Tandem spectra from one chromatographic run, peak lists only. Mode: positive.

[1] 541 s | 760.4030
m/z        Rel. Int.
184.0715   1000
185.0769   87
200.9504   45
216.9199   99
226.9515   131
352.8965   41
404.1627   61

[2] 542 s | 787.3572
m/z        Rel. Int.
184.0723   1000
185.0741   81
636.3474   270
637.3542   127
787.3594   383

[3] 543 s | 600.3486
m/z        Rel. Int.
200.9503   79
404.1619   1000
405.1669   245
406.1586   47
600.3442   153

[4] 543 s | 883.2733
m/z        Rel. Int.
200.9545   148
216.9184   126
226.9498   211
270.9734   119
336.9299   117
404.1099   188
404.1628   1000
404.9054   104
405.1561   210
406.1581   120
470.1312   113
502.1062   122
732.2707   172
883.2748   475

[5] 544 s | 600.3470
m/z        Rel. Int.
135.0042   101
158.9617   79
190.9207   51
200.9501   311
216.9044   64
226.9417   105
352.8163   43
404.1674   1000
405.1663   302
406.1783   84
449.3294   52
600.3547   142

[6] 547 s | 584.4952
m/z        Rel. Int.
128.9436   36
134.9994   81
158.9620   50
184.8875   53
226.9588   40
227.1878   35
242.8405   49
244.9857   65
252.8699   46
264.2685   59
270.9622   32
310.8380   38
404.1663   36
584.5004   1000

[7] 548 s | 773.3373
m/z        Rel. Int.
134.9967   112
158.9619   109
184.0706   365
200.9508   192
216.9229   203
226.9498   713
336.9208   79
359.2149   86
622.2823   153
622.3324   488
623.3383   176
624.2903   104
624.3329   90
773.3407   1000

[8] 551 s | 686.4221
m/z        Rel. Int.
158.9595   75
176.0624   52
200.9534   71
216.9213   213
218.9149   162
226.9481   172
227.9532   58
231.1710   59
233.1903   71
270.9767   100
354.8958   56
547.4830   62
684.4330   58
686.4161   1000

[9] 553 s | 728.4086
m/z        Rel. Int.
135.0024   13
184.0735   18
216.9241   18
218.9241   12
226.9494   19
270.9755   13
577.4004   245
578.4075   89
579.4042   22
656.3193   11
685.4401   14
728.4089   1000

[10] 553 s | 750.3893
m/z        Rel. Int.
158.9610   50
216.9224   271
218.9179   50
226.9467   193
284.9179   69
331.1703   44
352.9019   48
382.1769   66
577.3979   275
578.4064   123
579.4241   47
599.3809   1000
600.3743   472
601.3812   107

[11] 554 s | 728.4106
m/z        Rel. Int.
577.4004   306
578.4070   118
579.4037   29
728.4081   1000

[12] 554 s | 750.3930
m/z        Rel. Int.
107.9712   57
216.9267   123
226.9490   297
294.9154   91
382.1784   77
413.2644   58
577.3959   207
599.2700   93
599.3826   1000
600.2913   88
600.3898   303
601.3358   72
601.3978   56
692.4962   56

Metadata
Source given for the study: animalia
Mass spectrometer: maXis
Preparation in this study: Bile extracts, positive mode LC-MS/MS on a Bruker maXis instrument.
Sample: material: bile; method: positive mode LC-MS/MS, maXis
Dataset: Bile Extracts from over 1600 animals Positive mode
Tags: Bile Acids, Animals, Bile Salts
